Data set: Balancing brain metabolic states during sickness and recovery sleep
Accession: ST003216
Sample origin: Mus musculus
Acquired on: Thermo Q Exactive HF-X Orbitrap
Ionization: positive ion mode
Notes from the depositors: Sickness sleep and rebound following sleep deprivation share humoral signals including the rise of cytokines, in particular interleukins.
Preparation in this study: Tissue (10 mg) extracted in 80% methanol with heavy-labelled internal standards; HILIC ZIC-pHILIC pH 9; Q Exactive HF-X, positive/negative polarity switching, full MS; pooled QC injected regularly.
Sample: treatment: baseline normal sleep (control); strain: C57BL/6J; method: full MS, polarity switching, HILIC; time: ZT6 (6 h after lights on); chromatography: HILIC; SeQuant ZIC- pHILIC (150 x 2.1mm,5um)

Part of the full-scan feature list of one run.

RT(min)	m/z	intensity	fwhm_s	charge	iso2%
2.96	124.0868	4.6e7	7	1	-
2.96	247.1663	1.7e7	4	-	-
2.96	323.1695	1.3e7	4	-	-
2.96	203.1776	9.7e6	6	1	14
2.96	267.1545	7.4e6	3	-	-
2.96	187.0963	3.9e6	6	-	-
2.98	125.0709	1.8e7	6	1	-
2.98	177.0869	6.1e6	4	-	-
2.98	101.0709	4.2e6	21	-	-
3.00	118.0862	1.1e7	5	1	-
3.00	104.0705	8.3e6	5	-	-
3.00	194.0845	4.1e6	8	-	-
3.07	104.0706	9.6e6	9	-	-
3.07	114.0913	8.9e6	7	-	-
3.15	194.0845	4.3e6	9	-	-
3.17	128.1069	9.3e6	22	-	-
3.36	98.0712	7.1e6	5	-	-
3.36	101.0709	3.3e6	5	-	-
3.41	118.0862	6.6e6	66	-	-
3.45	194.0845	4.4e6	7	-	-
3.47	124.0869	1.0e7	6	-	-
3.47	104.0705	8.8e6	8	-	-
3.53	124.0870	1.0e7	5	-	-
3.57	104.0705	8.7e6	9	-	-
3.68	104.0705	8.3e6	8	-	-
3.68	194.0845	4.1e6	9	-	-
3.70	124.0869	1.0e7	16	-	-
3.70	114.0913	8.0e6	16	-	-
3.76	239.1388	4.4e6	5	-	-
3.81	194.0845	4.0e6	9	-	-
3.83	104.0705	8.5e6	6	-	-
3.93	104.0705	8.9e6	8	-	-
4.00	98.0713	3.4e6	5	-	-
4.08	104.0706	8.8e6	16	-	-
4.10	114.0913	8.1e6	7	-	-
4.10	239.1388	4.3e6	17	-	-
4.14	124.0870	9.4e6	14	-	-
4.19	125.0709	4.2e6	35	-	-
4.21	128.1070	9.2e6	9	-	-
4.25	104.0706	8.6e6	8	-	-
4.29	125.0709	4.3e6	18	-	-
4.31	317.0992	6.1e6	16	1	1
4.31	194.0845	4.2e6	8	-	-
4.33	137.0808	1.3e7	6	-	-
4.37	154.1073	5.7e6	6	-	-
4.37	101.0597	3.8e6	6	-	-
4.40	83.0491	3.7e6	5	-	-
4.42	137.0808	3.9e7	6	-	-
4.42	104.0705	9.0e6	9	-	-
4.44	119.0702	8.8e6	3	-	-
4.46	101.0597	1.2e7	6	-	-
4.46	119.0702	1.1e7	7	-	-
4.48	154.1073	3.1e7	7	-	-
4.48	83.0491	1.0e7	5	-	-
4.54	160.0968	3.5e6	8	-	-
4.55	154.1073	4.2e7	12	1	-
4.55	101.0597	2.5e7	7	-	-
4.57	137.0808	1.5e8	11	-	-
4.57	119.0702	2.5e7	10	1	1
4.57	83.0491	1.3e7	12	-	-
4.57	159.0627	3.8e6	17	1	-
4.59	114.0913	8.6e6	40	-	-
4.59	171.1127	5.8e6	106	-	-
4.59	160.0967	3.7e6	15	-	-
4.61	281.1399	2.5e7	11	1	1
4.61	124.0869	1.0e7	20	-	-
4.61	298.1664	6.5e6	21	1	-
4.61	280.1435	5.8e6	21	1	40
4.61	303.1217	5.3e6	18	1	2
4.61	384.2029	3.5e6	24	1	-
4.63	104.0705	1.4e7	8	-	-
4.63	128.1069	1.1e7	35	-	-
4.69	137.0808	1.4e8	11	1	-
4.69	119.0702	2.5e7	11	1	-
4.69	71.0491	8.4e6	16	1	-
4.74	104.0705	1.1e7	8	-	-
4.80	124.0869	9.6e6	8	-	-
4.80	83.0491	6.2e6	6	-	-
4.84	128.1069	9.1e6	6	-	-
4.91	104.0705	9.4e6	11	-	-
4.91	119.0702	6.1e6	6	-	-
4.97	114.0913	8.5e6	16	-	-
5.01	124.0869	1.0e7	11	-	-
5.04	129.1046	1.9e7	6	-	-
5.04	124.0868	9.5e6	8	-	-
5.12	176.1134	9.4e7	7	-	-
5.20	176.1134	1.2e8	11	1	-
5.20	124.0869	1.2e7	15	-	-
5.20	114.0913	9.0e6	8	-	-
5.22	129.1045	4.4e7	15	-	-
5.22	104.0705	1.0e7	8	-	-
5.22	111.0810	4.4e6	12	-	-
5.22	128.1013	3.2e6	14	-	-
5.23	128.1069	1.1e7	28	-	-
5.23	175.1102	8.2e6	17	-	-
5.23	194.0845	6.2e6	56	-	-
5.23	239.1388	5.3e6	78	-	-
5.29	124.0869	9.8e6	11	-	-
5.33	114.0913	9.2e6	9	-	-
5.33	125.0709	5.1e6	72	-	-
5.39	128.1069	8.9e6	14	1	-
5.46	104.0705	1.1e7	16	-	-
5.56	98.0712	3.4e6	5	-	-
5.58	104.0706	1.1e7	5	-	-
5.59	239.1388	4.9e6	11	-	-
5.65	104.0706	1.2e7	5	-	-
5.65	114.0913	8.8e6	8	-	-
5.67	128.1069	8.0e6	23	-	-
5.69	104.0705	1.3e7	9	-	-
5.77	114.0913	8.4e6	10	-	-
5.80	239.1388	4.6e6	14	-	-
5.86	92.1102	4.0e6	6	-	-
5.88	139.1190	4.1e7	5	-	-
5.90	104.0705	1.5e7	15	-	-
5.92	212.0949	9.7e7	63	-	-
5.94	125.0709	4.5e6	37	-	-
5.94	98.0712	3.8e6	5	-	-
5.97	139.1190	7.6e7	9	1	-
5.99	92.1102	1.1e7	17	-	-
5.99	114.0913	9.2e6	14	-	-
6.01	124.0870	6.8e6	9	-	-
6.01	138.1158	3.2e6	10	-	-
6.05	139.1190	7.0e7	9	-	-
6.07	104.0705	1.7e7	14	-	-
6.07	128.1069	8.3e6	9	-	-
6.09	194.0845	8.3e6	17	-	-
6.09	239.1388	4.5e6	32	-	-
6.14	201.0522	3.5e6	22	1	-
6.22	104.0705	1.9e7	15	-	-
6.22	92.1102	1.1e7	3	-	-
6.22	128.1069	7.6e6	35	-	-
6.31	139.1190	8.3e7	11	1	-
6.33	92.1102	1.8e7	7	-	-
6.35	212.0949	1.2e8	44	-	-
6.35	114.0913	9.6e6	17	-	-
6.35	171.1127	9.5e6	39	-	-
6.35	194.0845	9.0e6	15	-	-
6.35	118.0862	6.8e6	24	-	-
6.35	214.0906	5.4e6	52	1	-
6.41	92.1101	1.3e7	7	-	-
6.43	149.0233	6.7e6	222	-	-
6.45	156.0719	8.8e7	6	-	-
6.45	104.0705	1.9e7	10	-	-
6.47	190.1072	3.5e6	5	-	-
6.50	138.0485	1.7e7	8	-	-
6.54	156.0720	1.2e8	11	1	5
6.54	155.0688	5.2e6	12	-	-
6.54	109.0633	4.9e6	12	-	-
6.54	190.1073	4.3e6	49	1	-
6.60	125.0709	3.6e6	23	-	-
6.64	104.0706	1.8e7	12	-	-
6.67	104.0706	1.8e7	5	-	-
6.67	118.0862	7.9e6	24	-	-
6.73	239.1388	4.5e6	32	-	-
6.75	149.0233	6.5e6	24	-	-
6.99	114.0914	8.9e6	7	-	-
7.03	124.1000	3.2e7	5	-	-
7.03	194.0845	9.9e6	23	-	-
7.03	214.0907	6.4e6	25	1	-
7.05	212.0950	1.3e8	26	-	-
7.05	118.0862	9.5e6	7	-	-
7.05	171.1128	9.4e6	26	1	-
7.05	77.0912	4.8e6	5	-	-
7.05	239.1388	4.6e6	6	-	-
7.09	118.0862	9.4e6	5	-	-
7.11	124.1000	7.1e7	10	-	-
7.13	104.0706	2.1e7	5	-	-
7.15	77.0912	1.1e7	9	-	-
7.15	194.0845	1.0e7	25	-	-
7.16	104.0705	2.7e7	11	-	-
7.16	118.0862	1.1e7	26	-	-
7.16	171.1127	9.9e6	11	-	-
7.16	114.0913	9.9e6	8	-	-
7.16	122.0812	3.2e6	6	1	-
7.20	122.0838	1.3e7	5	-	-
7.20	239.1388	3.8e6	49	-	-
7.28	122.0842	1.4e8	5	-	-
7.28	114.0913	9.3e6	7	-	-
7.28	121.0810	3.9e6	5	-	-
7.32	104.0705	1.9e7	9	-	-
7.33	122.0843	2.6e8	5	1	-
7.37	122.0842	3.1e8	7	1	-
7.37	121.0811	7.9e6	8	-	-
7.39	171.1127	8.1e6	8	-	-
7.43	124.0869	4.9e6	17	-	-
7.52	104.0705	2.4e7	8	-	-
7.52	214.0906	5.2e6	15	-	-
7.56	122.0843	6.6e6	7	-	-
7.56	122.0813	3.9e6	14	-	-
7.60	184.0878	5.9e6	3	-	-
7.62	104.0705	2.6e7	6	-	-
7.66	171.1127	8.4e6	9	-	-
7.66	118.0862	7.6e6	3	-	-
7.66	191.1050	3.2e6	5	-	-
7.67	212.0949	1.4e8	9	-	-
7.67	192.1082	6.8e7	5	-	-
7.67	184.0878	4.7e7	6	1	-
7.67	174.0847	1.0e7	5	-	-
7.71	104.0705	2.5e7	6	-	-
7.73	192.1082	9.2e7	7	-	-
